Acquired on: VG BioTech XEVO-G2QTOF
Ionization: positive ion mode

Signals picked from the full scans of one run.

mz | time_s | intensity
180.102 | 179 | 3.0e2
128.951 | 179 | 5.2e2
773.205 | 180 | 5.5e2
111.021 | 180 | 3.9e2
130.159 | 180 | 4.8e2
325.073 | 181 | 3.0e2
141.959 | 181 | 3.1e2
795.163 | 182 | 3.2e2
355.105 | 182 | 6.2e2
760.223 | 182 | 6.3e2
339.109 | 182 | 5.2e2
377.066 | 182 | 4.7e2
612.155 | 182 | 6.2e2
596.167 | 182 | 3.8e2
795.178 | 182 | 5.0e2
377.054 | 182 | 3.3e2
165.054 | 183 | 7.2e2
377.061 | 183 | 7.0e2
760.222 | 183 | 6.0e2
339.105 | 183 | 3.5e2
400.168 | 184 | 3.8e2
128.951 | 184 | 3.6e2
795.184 | 184 | 3.3e2
186.958 | 184 | 3.3e2
111.020 | 184 | 3.9e2
354.097 | 184 | 4.4e2
181.050 | 185 | 7.0e2
400.162 | 185 | 5.2e2
169.976 | 185 | 3.4e2
175.147 | 185 | 4.6e2
181.087 | 185 | 4.1e2
130.964 | 185 | 3.5e2
141.958 | 185 | 3.5e2
270.003 | 185 | 3.0e2
353.087 | 185 | 7.1e2
354.089 | 186 | 4.8e2
353.081 | 186 | 3.6e2
169.978 | 187 | 4.1e2
344.142 | 187 | 4.8e2
295.124 | 187 | 3.0e2
759.234 | 187 | 4.8e2
183.065 | 187 | 3.0e2
148.051 | 187 | 3.1e2
372.166 | 187 | 3.9e2
182.985 | 187 | 3.4e2
380.018 | 187 | 3.2e2
795.179 | 189 | 5.5e2
186.957 | 189 | 4.6e2
612.169 | 189 | 7.6e2
145.048 | 190 | 3.4e2
326.212 | 190 | 3.3e2
163.060 | 190 | 3.1e2
355.107 | 190 | 6.4e2
319.117 | 190 | 3.4e2
112.020 | 190 | 2.9e2
164.042 | 191 | 3.2e2
169.976 | 191 | 3.8e2
171.992 | 191 | 3.8e2
369.114 | 191 | 5.5e2
141.957 | 191 | 3.0e2
164.044 | 192 | 3.9e2
127.075 | 192 | 3.6e2
355.106 | 192 | 5.5e2
370.120 | 192 | 3.5e2
414.172 | 193 | 3.3e2
759.211 | 193 | 3.3e2
182.988 | 193 | 3.1e2
440.150 | 193 | 2.9e2
368.108 | 193 | 7.1e2
145.029 | 193 | 6.0e2
182.985 | 194 | 3.0e2
414.178 | 194 | 3.5e2
517.132 | 194 | 2.8e2
408.082 | 194 | 3.2e2
441.113 | 194 | 3.7e2
757.239 | 195 | 4.9e2
111.021 | 195 | 4.8e2
369.122 | 195 | 5.4e2
186.957 | 195 | 5.0e2
448.220 | 195 | 3.5e2
171.992 | 196 | 3.2e2
355.105 | 196 | 2.9e2
441.107 | 197 | 6.5e2
186.959 | 197 | 4.7e2
127.076 | 197 | 4.1e2
195.069 | 197 | 5.2e2
202.951 | 197 | 3.2e2
182.984 | 198 | 3.1e2
169.980 | 198 | 4.2e2
186.956 | 198 | 5.9e2
395.074 | 198 | 3.9e2
169.976 | 198 | 5.4e2
171.993 | 199 | 3.5e2
127.075 | 199 | 3.6e2
395.071 | 200 | 4.7e2
391.078 | 200 | 3.5e2
171.019 | 200 | 2.9e2
110.020 | 200 | 5.0e2
207.066 | 200 | 5.8e2
395.076 | 200 | 5.6e2
291.175 | 200 | 5.0e2
128.950 | 201 | 5.5e2
395.081 | 201 | 3.9e2
373.075 | 201 | 3.6e2
110.022 | 201 | 4.4e2
291.171 | 202 | 3.3e2
186.957 | 202 | 4.7e2
355.107 | 203 | 2.9e2
171.993 | 203 | 3.5e2
182.986 | 204 | 3.9e2
154.990 | 204 | 2.9e2
225.075 | 205 | 4.7e2
207.064 | 205 | 7.8e2
425.083 | 205 | 5.0e2
169.978 | 205 | 4.7e2
128.950 | 206 | 5.2e2
171.994 | 207 | 3.6e2
217.161 | 207 | 5.2e2
240.158 | 207 | 5.0e2
89.508 | 207 | 2.9e2
195.066 | 207 | 4.5e2
240.161 | 207 | 2.8e2
430.228 | 208 | 3.0e2
209.153 | 208 | 2.8e2
225.151 | 208 | 3.3e2
202.952 | 208 | 3.3e2
183.101 | 208 | 3.1e2
208.143 | 209 | 4.1e2
425.155 | 209 | 2.9e2
171.993 | 209 | 3.5e2
163.043 | 209 | 2.8e2
189.126 | 209 | 2.8e2
111.023 | 209 | 4.6e2
425.160 | 209 | 3.7e2
199.991 | 210 | 3.0e2
186.957 | 210 | 4.1e2
127.076 | 210 | 3.0e2
186.953 | 213 | 3.2e2
169.978 | 214 | 5.3e2
337.093 | 214 | 3.3e2
485.116 | 214 | 4.6e2
153.056 | 214 | 3.5e2
295.102 | 215 | 3.4e2
186.957 | 215 | 4.8e2
153.053 | 215 | 3.7e2
182.984 | 215 | 3.2e2
236.181 | 215 | 5.2e2
171.993 | 215 | 3.9e2
202.951 | 215 | 2.8e2
485.093 | 216 | 3.5e2
113.963 | 217 | 2.8e2
384.220 | 218 | 4.4e2
117.090 | 219 | 3.2e2
443.300 | 219 | 3.6e2
128.953 | 219 | 5.4e2
159.045 | 220 | 4.1e2
177.058 | 220 | 3.5e2
182.987 | 220 | 3.0e2
377.116 | 220 | 2.8e2
169.972 | 221 | 3.1e2
172.098 | 222 | 3.6e2
434.200 | 222 | 4.9e2
434.211 | 222 | 4.5e2
202.952 | 222 | 3.1e2
455.138 | 222 | 3.2e2
130.969 | 223 | 4.4e2
455.127 | 223 | 3.6e2
154.991 | 223 | 2.9e2
130.962 | 223 | 3.0e2
455.132 | 223 | 4.7e2
169.979 | 223 | 6.0e2
169.975 | 225 | 7.3e2
186.956 | 225 | 5.1e2
182.986 | 225 | 2.8e2
934.260 | 225 | 5.9e2
233.138 | 226 | 2.9e2
225.169 | 226 | 3.9e2
217.072 | 226 | 4.1e2
435.149 | 226 | 3.1e2
449.109 | 226 | 4.9e2
934.273 | 226 | 4.7e2
263.150 | 226 | 3.8e2
417.179 | 226 | 3.0e2
295.102 | 226 | 7.7e2
127.038 | 226 | 2.9e2
448.090 | 227 | 5.2e2
259.080 | 227 | 4.0e2
145.050 | 227 | 3.3e2
449.103 | 227 | 3.5e2
112.018 | 227 | 3.3e2
933.280 | 227 | 6.8e2
413.224 | 227 | 4.3e2
259.087 | 227 | 3.3e2
225.169 | 227 | 3.2e2
186.956 | 227 | 4.9e2
434.149 | 227 | 4.8e2
448.108 | 228 | 4.5e2
440.244 | 228 | 3.5e2
163.037 | 228 | 3.4e2
153.129 | 228 | 3.0e2
934.263 | 229 | 3.0e2
169.981 | 229 | 3.2e2
163.039 | 230 | 4.3e2
182.984 | 230 | 3.6e2
128.952 | 230 | 4.0e2
171.994 | 230 | 2.8e2
933.285 | 231 | 3.6e2
110.019 | 231 | 5.7e2
154.989 | 231 | 4.2e2
169.974 | 232 | 3.8e2
169.977 | 232 | 5.1e2
648.210 | 232 | 4.5e2
186.956 | 232 | 4.4e2
128.950 | 232 | 4.8e2
612.157 | 233 | 7.3e2
225.147 | 233 | 3.1e2
123.080 | 233 | 5.0e2
305.057 | 234 | 3.1e2
167.106 | 234 | 2.9e2
345.570 | 234 | 5.2e2
325.057 | 234 | 4.3e2
614.169 | 234 | 6.6e2
664.070 | 234 | 3.2e2
325.062 | 235 | 3.9e2
649.121 | 235 | 5.1e2
129.056 | 235 | 2.9e2
630.130 | 235 | 4.9e2
302.046 | 235 | 3.0e2
305.064 | 235 | 3.2e2
649.104 | 235 | 2.8e2
665.080 | 235 | 3.7e2
128.948 | 236 | 3.5e2
111.022 | 236 | 4.0e2
1275.231 | 236 | 2.8e2
370.239 | 236 | 3.5e2
649.114 | 236 | 3.1e2
163.132 | 236 | 5.2e2
186.959 | 237 | 2.9e2
171.991 | 237 | 3.1e2
169.977 | 238 | 4.4e2
449.114 | 238 | 3.0e2
186.953 | 238 | 3.6e2
128.950 | 238 | 4.9e2
110.019 | 238 | 5.9e2
252.086 | 239 | 5.4e2
158.002 | 239 | 3.1e2
612.152 | 240 | 3.3e2
503.192 | 240 | 4.4e2
163.040 | 240 | 2.9e2
612.161 | 241 | 3.3e2
186.956 | 241 | 4.5e2
130.969 | 241 | 3.3e2
169.977 | 242 | 5.2e2
182.194 | 242 | 3.6e2
777.256 | 242 | 4.0e2
169.972 | 243 | 3.1e2
112.018 | 243 | 3.9e2
128.950 | 243 | 5.0e2
186.956 | 243 | 4.5e2
158.001 | 243 | 2.9e2
130.966 | 243 | 5.8e2
777.267 | 244 | 3.0e2
141.092 | 244 | 2.8e2
182.982 | 244 | 2.8e2
449.101 | 244 | 7.7e2
169.977 | 244 | 4.7e2
163.039 | 244 | 3.2e2
186.958 | 245 | 4.1e2
209.151 | 245 | 3.6e2
463.323 | 245 | 4.2e2
303.049 | 245 | 6.0e2
633.118 | 245 | 3.9e2
289.060 | 246 | 3.1e2
182.985 | 246 | 3.0e2
633.129 | 246 | 4.1e2
186.956 | 246 | 4.9e2
317.056 | 246 | 3.0e2
303.055 | 247 | 2.9e2
163.039 | 247 | 3.0e2
128.950 | 247 | 4.0e2
110.019 | 247 | 7.1e2
597.156 | 247 | 3.1e2
175.148 | 248 | 3.3e2
288.061 | 248 | 3.5e2
193.158 | 249 | 4.8e2
163.039 | 249 | 3.1e2
186.956 | 249 | 3.8e2
128.947 | 249 | 2.9e2
175.147 | 249 | 6.0e2
141.091 | 250 | 2.9e2
598.166 | 251 | 3.1e2
158.004 | 252 | 3.7e2
633.117 | 252 | 6.3e2
614.145 | 252 | 4.0e2
649.093 | 252 | 3.0e2
317.058 | 252 | 5.0e2
633.138 | 252 | 4.1e2
598.174 | 253 | 3.1e2
337.570 | 253 | 2.8e2
177.053 | 253 | 4.9e2
195.068 | 253 | 3.6e2
288.062 | 255 | 4.2e2
441.299 | 255 | 3.0e2
130.969 | 255 | 3.8e2
112.014 | 255 | 3.1e2
596.163 | 256 | 5.6e2
169.976 | 256 | 3.8e2
128.949 | 257 | 5.4e2
141.091 | 257 | 3.8e2
110.018 | 258 | 3.5e2
209.155 | 258 | 5.9e2
237.143 | 258 | 4.4e2
592.295 | 258 | 3.3e2
112.017 | 259 | 3.9e2
112.018 | 259 | 4.6e2
254.149 | 259 | 4.5e2
169.977 | 260 | 6.0e2
186.955 | 261 | 5.0e2
585.235 | 262 | 4.9e2
371.212 | 262 | 3.2e2
449.104 | 262 | 3.0e2
287.055 | 262 | 6.9e2
137.096 | 263 | 3.8e2
254.151 | 263 | 3.4e2
287.051 | 263 | 7.3e2
449.112 | 263 | 2.9e2
141.091 | 263 | 5.0e2
186.956 | 263 | 3.5e2
128.950 | 263 | 4.3e2
287.051 | 264 | 4.3e2
130.965 | 264 | 5.0e2
163.042 | 264 | 3.2e2
130.968 | 264 | 5.0e2
181.123 | 265 | 2.8e2
110.020 | 265 | 5.0e2
182.984 | 266 | 3.4e2
110.018 | 266 | 3.2e2
169.970 | 266 | 3.1e2
171.993 | 266 | 2.8e2
209.151 | 266 | 5.8e2
209.156 | 267 | 5.3e2
141.094 | 267 | 2.9e2
191.144 | 268 | 4.3e2
158.003 | 268 | 3.1e2
128.950 | 268 | 5.0e2
592.294 | 268 | 3.7e2
191.148 | 268 | 3.0e2
186.956 | 268 | 4.8e2
133.100 | 269 | 4.1e2
141.093 | 269 | 3.0e2
592.303 | 269 | 3.4e2
209.156 | 269 | 4.3e2
133.103 | 270 | 5.2e2
158.003 | 270 | 2.8e2
577.306 | 270 | 2.9e2
110.020 | 271 | 5.3e2
648.221 | 271 | 2.9e2
186.960 | 271 | 3.7e2
411.182 | 271 | 4.2e2
576.297 | 271 | 7.1e2
119.084 | 272 | 4.1e2
135.117 | 272 | 5.8e2
175.148 | 272 | 5.4e2
411.170 | 272 | 2.9e2
624.276 | 273 | 7.1e2
141.091 | 273 | 3.4e2
592.290 | 273 | 3.8e2
551.220 | 274 | 3.2e2
624.288 | 274 | 4.8e2
583.217 | 274 | 3.6e2
171.991 | 274 | 2.8e2
169.982 | 275 | 3.1e2
153.128 | 275 | 3.1e2
590.262 | 275 | 3.6e2
549.223 | 275 | 3.0e2
592.282 | 275 | 3.8e2
422.199 | 276 | 4.7e2
592.293 | 276 | 4.7e2
422.192 | 276 | 3.6e2
610.309 | 277 | 2.9e2
186.953 | 277 | 3.7e2
128.950 | 277 | 3.9e2
236.148 | 277 | 3.0e2
592.292 | 278 | 4.2e2
154.989 | 278 | 3.5e2
777.251 | 278 | 6.0e2
110.019 | 279 | 5.7e2
777.263 | 279 | 6.5e2
591.276 | 279 | 3.2e2
630.211 | 279 | 3.9e2
590.274 | 279 | 3.8e2
778.261 | 280 | 2.9e2
169.976 | 280 | 5.4e2
110.021 | 280 | 4.0e2
182.984 | 280 | 3.1e2
169.973 | 280 | 3.4e2
592.296 | 281 | 4.6e2
128.951 | 281 | 4.3e2
534.223 | 282 | 3.3e2
169.086 | 282 | 3.3e2
